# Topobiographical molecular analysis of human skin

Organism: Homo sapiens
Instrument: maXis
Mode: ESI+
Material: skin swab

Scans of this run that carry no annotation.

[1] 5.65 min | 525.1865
strong (over 50%): 101.062, 105.031, 106.035, 135.115, 149.094, 169.119, 177.091, 183.100, 184.074, 189.016, 189.131, 221.097, 225.173, 252.939, 257.114, 261.111, 262.076, 291.165, 291.200, 295.185, 301.021, 325.156, 333.203, 335.231, 342.680, 365.138, 366.135, 372.118, 402.698, 429.209, 443.725, 445.150, 473.283, 504.330, 523.301, 523.543

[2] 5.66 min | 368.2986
strong (over 50%): 106.084, 307.258, 366.137
medium (10 to 50%): 95.087, 98.063, 105.032, 109.099, 116.061, 125.091, 129.074, 137.128, 141.018, 157.100, 179.150, 213.045, 219.180, 230.100, 245.081, 250.218, 259.210, 263.227, 266.089, 267.149, 277.215, 282.282, 286.004, 287.721, 293.112, 295.240, 308.265, 309.268, 309.968, 322.126, 343.129, 349.193, 366.297

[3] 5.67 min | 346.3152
strong (over 50%): 105.031, 163.073, 164.077, 310.307, 328.318
medium (10 to 50%): 95.083, 98.059, 106.035, 119.051, 135.078, 151.096, 157.083, 165.077, 166.010, 177.091, 217.130, 222.115, 227.053, 234.065, 237.172, 239.163, 253.088, 253.256, 263.081, 267.160, 280.297, 292.302, 295.226, 297.139, 298.315, 311.227, 313.172, 317.193, 329.322, 330.169, 343.240

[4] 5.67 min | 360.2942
strong (over 50%): 163.074
medium (10 to 50%): 105.032, 164.077
weak (up to 10%): 97.063, 106.036, 123.045, 125.129, 149.056, 150.069, 154.940, 155.036, 158.975, 161.130, 177.089, 179.006, 187.026, 189.161, 244.079, 247.120, 266.176, 277.114, 288.099, 301.144, 321.238, 324.196, 343.298

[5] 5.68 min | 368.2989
strong (over 50%): 366.137
medium (10 to 50%): 106.085, 307.261, 308.265, 365.139
weak (up to 10%): 101.056, 105.034, 111.040, 131.083, 137.035, 147.061, 149.123, 155.039, 162.126, 168.979, 169.082, 177.087, 181.055, 181.122, 183.061, 193.078, 197.121, 198.110, 215.087, 245.112, 259.194, 267.137, 276.201, 280.087, 282.271, 301.100, 331.203, 347.213, 351.256, 353.320, 366.083

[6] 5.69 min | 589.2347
strong (over 50%): 351.119, 365.135
medium (10 to 50%): 94.064, 102.060, 105.035, 107.085, 121.101, 125.093, 126.087, 138.089, 149.054, 150.058, 168.109, 173.129, 197.007, 201.107, 241.140, 261.108, 269.156, 281.136, 287.205, 326.103, 337.101, 367.210, 389.271, 397.215, 399.232, 402.219, 403.220, 403.252, 405.023, 409.223, 410.320, 417.249, 429.341, 430.289

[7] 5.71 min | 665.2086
strong (over 50%): 337.102, 351.119
medium (10 to 50%): 137.096, 338.105, 352.120, 365.131, 459.266
weak (up to 10%): 109.098, 112.090, 120.046, 133.063, 144.096, 145.099, 149.057, 163.080, 172.120, 177.087, 187.064, 222.088, 225.103, 253.167, 257.066, 276.171, 285.093, 314.235, 321.220, 322.201, 335.216, 341.121, 349.132, 353.223, 357.221, 445.716, 453.359, 622.190, 662.307

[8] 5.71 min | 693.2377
strong (over 50%): 351.118, 365.134
medium (10 to 50%): 352.121, 366.138, 561.189
weak (up to 10%): 103.075, 107.083, 126.098, 131.046, 135.078, 164.071, 181.095, 181.116, 188.093, 189.104, 202.995, 207.135, 213.117, 251.140, 273.189, 291.195, 310.188, 327.155, 365.189, 367.133, 368.086, 379.138, 380.118, 386.182, 448.293, 470.264, 559.325, 563.055, 600.181, 642.417, 690.888

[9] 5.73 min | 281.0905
strong (over 50%): 105.031, 177.089, 226.083, 257.068, 275.083, 279.228
medium (10 to 50%): 123.012, 129.051, 139.006, 141.022, 141.124, 143.110, 149.024, 149.055, 161.007, 178.091, 178.998, 185.010, 203.024, 217.079, 219.085, 226.050, 229.092, 234.150, 237.144, 238.091, 243.049, 243.127, 259.106, 265.010, 265.140, 265.251, 268.139, 272.106, 276.075, 279.083

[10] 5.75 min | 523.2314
strong (over 50%): 177.090, 201.111, 377.195
medium (10 to 50%): 178.093, 378.197, 401.216
weak (up to 10%): 105.033, 129.052, 195.102, 202.114, 272.219, 273.169, 379.201, 402.218, 505.241, 506.245

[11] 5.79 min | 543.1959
strong (over 50%): 177.092, 201.106, 261.106
medium (10 to 50%): 101.058, 118.068, 130.074, 131.083, 149.058, 178.089, 185.139, 197.054, 199.111, 207.129, 220.105, 235.143, 237.223, 251.124, 255.224, 272.219, 277.226, 285.100, 337.108, 347.166, 359.268, 388.252, 388.922, 429.257, 465.311, 511.325, 511.355, 519.035, 522.263, 523.247, 526.449, 540.188, 541.300

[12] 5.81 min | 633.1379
strong (over 50%): 307.093, 349.059
medium (10 to 50%): 308.096, 350.063
weak (up to 10%): 105.031, 163.075, 293.182, 309.100, 327.078, 328.080, 351.066, 367.070

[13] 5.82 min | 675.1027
strong (over 50%): 349.059
medium (10 to 50%): 327.077, 328.078, 350.062
weak (up to 10%): 329.083, 351.064, 365.132, 367.070

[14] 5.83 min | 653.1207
strong (over 50%): 327.076
medium (10 to 50%): 152.062, 215.025, 233.035, 328.079, 337.103
weak (up to 10%): 91.050, 93.068, 98.984, 145.103, 153.072, 168.063, 175.015, 190.086, 195.000, 228.093, 229.098, 251.045, 252.045, 291.056, 325.201, 326.070, 327.189, 329.084, 331.151, 334.074, 338.107, 339.110, 353.170, 365.136, 429.159, 465.296, 493.732, 546.214, 639.377, 651.302

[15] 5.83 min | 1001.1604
strong (over 50%): 349.058
medium (10 to 50%): 350.062, 675.124
weak (up to 10%): 104.111, 142.073, 191.099, 225.106, 227.139, 266.163, 281.063, 283.167, 293.132, 298.913, 299.193, 300.996, 313.066, 313.179, 328.131, 351.061, 367.067, 368.070, 385.170, 386.033, 415.205, 416.965, 427.213, 510.006, 577.340, 630.196, 658.103, 660.359, 675.295, 676.128, 713.372, 751.229, 815.883

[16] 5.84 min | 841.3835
strong (over 50%): 201.110, 202.113, 441.209, 495.257, 838.479
medium (10 to 50%): 111.042, 129.053, 183.099, 189.153, 247.051, 255.151, 269.168, 273.165, 297.138, 357.251, 368.109, 369.150, 370.149, 402.214, 403.218, 415.306, 424.208, 451.223, 485.374, 496.260, 569.255, 623.292, 641.318, 642.318, 695.357, 717.354, 769.370, 802.422, 809.546, 837.455, 839.471

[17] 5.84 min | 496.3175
strong (over 50%): 104.106, 184.071
medium (10 to 50%): 98.981, 124.997, 295.226, 478.325, 479.331, 493.307
weak (up to 10%): 107.112, 119.083, 123.087, 133.102, 141.114, 153.089, 167.060, 173.129, 178.099, 180.088, 189.121, 236.152, 240.101, 241.011, 246.136, 262.121, 279.162, 289.220, 301.140, 357.307, 359.686, 362.175, 362.236, 362.690, 371.251, 398.269, 429.048, 478.364

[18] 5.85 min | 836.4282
strong (over 50%): 201.111
medium (10 to 50%): 101.058, 104.107, 111.043, 129.052, 161.188, 185.017, 202.114, 257.241, 273.167, 401.214, 402.215, 443.214, 473.268, 495.259, 529.259, 598.298, 601.323, 673.401, 674.380, 675.387, 691.395, 715.404, 729.378, 730.367, 801.427, 802.418, 803.421, 819.439, 820.448
weak (up to 10%): 188.071, 249.140, 467.741, 503.771, 511.332, 545.364

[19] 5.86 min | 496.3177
strong (over 50%): 104.107, 184.071
medium (10 to 50%): 97.065, 124.996, 177.091, 185.074, 186.073, 196.109, 261.110, 330.103, 337.097, 357.192, 478.327, 479.308, 487.769
weak (up to 10%): 117.068, 149.981, 165.122, 171.092, 172.097, 178.090, 183.102, 193.097, 208.060, 213.042, 235.115, 236.205, 239.126, 240.261, 290.148, 299.993, 301.135, 304.192, 417.294, 439.818, 469.153

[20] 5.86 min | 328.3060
strong (over 50%): 310.308
medium (10 to 50%): 311.312
weak (up to 10%): 93.070, 111.112, 152.062, 233.039, 277.202, 280.299, 285.281, 292.299, 309.202

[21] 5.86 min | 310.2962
strong (over 50%): 153.029, 280.296
medium (10 to 50%): 98.982, 107.009, 130.074, 135.117, 139.079, 141.124, 154.037, 156.110, 161.065, 167.031, 173.126, 173.959, 188.072, 189.161, 202.056, 202.172, 219.097, 235.078, 236.186, 247.201, 248.209, 249.222, 250.155, 253.072, 258.122, 259.205, 268.298, 275.198, 280.067, 281.289, 291.191, 292.192, 293.184
weak (up to 10%): 91.050

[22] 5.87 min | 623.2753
strong (over 50%): 201.128, 227.124, 292.166, 310.308, 365.135, 473.724, 525.883, 552.384, 620.699, 621.365
medium (10 to 50%): 91.048, 133.100, 136.117, 153.025, 157.010, 185.090, 209.114, 279.093, 281.133, 292.292, 294.188, 311.322, 323.215, 326.214, 328.379, 368.247, 385.174, 391.183, 417.132, 433.172, 436.260, 460.358, 460.396, 465.238, 475.721, 603.335

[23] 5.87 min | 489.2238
strong (over 50%): 103.067, 133.098, 141.086, 147.117, 153.072, 163.074, 177.088, 196.103, 212.129, 225.169, 247.145, 301.165, 337.196, 469.329, 476.276, 487.299, 487.345
medium (10 to 50%): 145.017, 151.113, 154.094, 175.146, 176.082, 184.099, 193.114, 195.105, 197.012, 197.132, 207.103, 237.159, 277.180, 298.944, 305.202, 329.187, 392.706, 452.293, 467.195

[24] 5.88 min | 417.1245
strong (over 50%): 105.030, 105.068, 157.003, 167.000, 171.115, 175.012, 176.845, 177.025, 187.135, 191.028, 199.128, 201.108, 212.152, 214.088, 223.094, 236.067, 236.174, 245.133, 261.108, 273.028, 291.032, 311.138, 321.107, 334.104, 336.138, 336.226, 397.251, 398.726, 401.224, 403.097

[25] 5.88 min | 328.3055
strong (over 50%): 310.309
medium (10 to 50%): 152.061, 280.298, 311.314
weak (up to 10%): 99.042, 103.071, 105.070, 112.118, 123.043, 128.062, 142.937, 149.111, 153.067, 171.102, 177.092, 179.059, 181.068, 192.090, 228.090, 239.235, 242.018, 249.134, 249.184, 251.045, 281.186, 281.313, 285.277, 286.281, 291.192, 292.095, 292.306, 293.207, 304.292, 307.143, 310.206, 313.176

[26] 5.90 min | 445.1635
strong (over 50%): 177.089, 178.092, 201.142, 319.306
medium (10 to 50%): 113.054, 115.076, 121.097, 123.044, 137.056, 170.834, 173.137, 174.093, 180.099, 202.081, 223.094, 239.089, 241.187, 253.224, 283.153, 290.178, 294.970, 303.166, 319.157, 322.194, 322.972, 323.145, 338.102, 371.210, 389.208, 391.246, 399.175, 404.879, 405.171, 425.306, 427.242, 442.265

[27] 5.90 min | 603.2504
strong (over 50%): 261.109, 365.134
medium (10 to 50%): 98.982, 101.058, 105.032, 163.076, 263.123, 337.103, 366.139, 377.198, 393.692, 601.363
weak (up to 10%): 107.087, 111.043, 123.116, 125.098, 127.076, 130.160, 147.071, 153.028, 156.080, 177.086, 245.135, 253.230, 258.158, 262.109, 279.226, 315.166, 367.140, 383.257, 386.229, 393.168, 503.152, 507.366, 567.282, 567.319

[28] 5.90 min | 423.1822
strong (over 50%): 177.090
medium (10 to 50%): 101.060, 105.032, 178.094, 301.162
weak (up to 10%): 111.053, 123.044, 147.078, 167.100, 179.089, 201.105, 207.175, 217.195, 235.124, 241.082, 247.173, 251.041, 261.111, 270.217, 273.186, 293.204, 303.204, 305.198, 314.200, 322.304, 325.256, 327.109, 344.677, 349.204, 366.138, 378.206, 391.219, 403.241, 405.223, 421.219, 421.259

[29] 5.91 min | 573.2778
strong (over 50%): 313.272
medium (10 to 50%): 163.073, 314.271, 337.108, 365.132, 366.136, 393.242, 537.283, 541.326, 555.292
weak (up to 10%): 95.083, 98.979, 99.992, 125.105, 169.100, 188.072, 193.130, 205.006, 233.076, 240.083, 267.879, 291.188, 301.127, 306.182, 310.946, 316.117, 317.056, 321.213, 333.178, 335.069, 338.102, 405.656, 494.241, 506.301, 509.980, 523.373

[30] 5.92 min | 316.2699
strong (over 50%): 106.085
medium (10 to 50%): 105.031, 149.058, 175.013, 255.228, 298.270
weak (up to 10%): 88.072, 105.990, 107.087, 111.114, 139.070, 150.062, 165.125, 168.130, 177.090, 185.077, 201.144, 208.118, 211.088, 225.139, 241.141, 246.992, 256.236, 257.156, 273.028, 299.281, 314.281, 314.335

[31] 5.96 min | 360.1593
strong (over 50%): 163.074
medium (10 to 50%): 105.033, 164.077
weak (up to 10%): 106.036

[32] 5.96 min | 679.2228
strong (over 50%): 337.102, 365.135
medium (10 to 50%): 338.107, 366.139
weak (up to 10%): 105.031, 108.090, 122.070, 145.098, 159.035, 163.072, 168.088, 171.084, 172.100, 181.082, 189.087, 193.125, 203.021, 215.163, 243.189, 249.184, 265.178, 266.173, 317.123, 334.122, 336.218, 339.110, 367.144, 370.077, 381.710, 447.183, 472.215, 626.384, 644.415, 647.401, 675.404, 677.373

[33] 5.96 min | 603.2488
strong (over 50%): 365.135
medium (10 to 50%): 105.035, 134.988, 149.059, 153.029, 153.079, 160.989, 163.077, 173.043, 227.130, 229.154, 245.137, 261.107, 262.111, 293.184, 296.222, 324.167, 337.112, 366.139, 377.240, 427.744, 587.303, 601.360
weak (up to 10%): 130.967, 145.101, 147.099, 214.991, 227.166, 267.157, 291.854, 315.169, 325.141, 329.212, 384.239, 456.229, 467.711

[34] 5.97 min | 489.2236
strong (over 50%): 473.269
medium (10 to 50%): 95.079, 104.042, 107.083, 133.089, 141.117, 146.958, 157.080, 167.959, 173.076, 175.093, 177.085, 178.092, 179.112, 180.114, 207.100, 211.134, 215.017, 245.136, 247.207, 252.181, 256.152, 295.186, 319.132, 325.238, 330.060, 343.151, 409.343, 471.131, 474.270, 475.277, 483.003, 486.268, 487.193, 487.230, 487.356

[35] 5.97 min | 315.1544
strong (over 50%): 149.058
medium (10 to 50%): 105.032, 175.011, 177.089, 178.092, 313.211
weak (up to 10%): 105.067, 106.033, 137.130, 150.062, 161.088, 165.163, 170.998, 173.034, 185.065, 189.087, 203.174, 215.023, 231.217, 245.223, 259.203, 295.169, 299.201, 312.223, 313.094, 313.177

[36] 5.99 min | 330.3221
strong (over 50%): 149.058, 312.323
medium (10 to 50%): 105.033, 150.061, 253.213, 294.314, 313.325
weak (up to 10%): 91.052, 95.085, 111.123, 127.142, 135.119, 137.135, 140.186, 169.190, 170.193, 176.039, 177.017, 193.156, 204.010, 219.197, 231.229, 235.240, 238.158, 241.091, 265.178, 269.247, 277.221, 277.282, 283.319, 293.248, 295.318, 312.177, 313.184, 313.240, 328.323

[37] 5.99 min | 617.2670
strong (over 50%): 105.032, 105.072, 123.073, 129.071, 167.983, 177.088, 177.162, 179.027, 180.096, 192.106, 202.115, 245.123, 255.113, 261.108, 293.217, 322.119, 325.241, 337.105, 343.331, 347.129, 365.155, 383.115, 404.219, 435.210, 453.312, 475.283, 494.227, 498.124, 508.732, 537.320, 562.343, 563.334, 581.408, 599.376, 615.271, 615.306

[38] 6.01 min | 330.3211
strong (over 50%): 149.058, 312.324
medium (10 to 50%): 105.033, 150.061, 177.087, 178.091, 253.213, 294.309, 295.317, 313.182, 313.329
weak (up to 10%): 91.054, 95.087, 97.098, 111.057, 111.116, 123.119, 129.049, 141.053, 144.087, 155.061, 161.133, 197.110, 204.184, 209.111, 212.117, 233.050, 239.070, 243.176, 268.019, 271.228, 276.171, 295.294, 310.323, 328.072, 328.167

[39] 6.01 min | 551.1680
strong (over 50%): 149.059
medium (10 to 50%): 105.032, 193.084
weak (up to 10%): 106.035, 150.062, 151.062, 194.089, 261.107, 337.106, 341.100, 385.127

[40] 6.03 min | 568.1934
strong (over 50%): 149.058, 341.099
medium (10 to 50%): 105.034, 193.084, 194.089, 365.130
weak (up to 10%): 121.097, 123.047, 132.100, 150.062, 215.073, 219.174, 223.109, 226.104, 229.070, 235.140, 239.163, 269.965, 296.224, 315.266, 342.104, 343.151, 356.207, 359.110, 385.137, 398.222, 401.239, 415.234, 423.356, 453.340, 475.253, 494.307, 511.377, 531.388, 537.318, 565.288
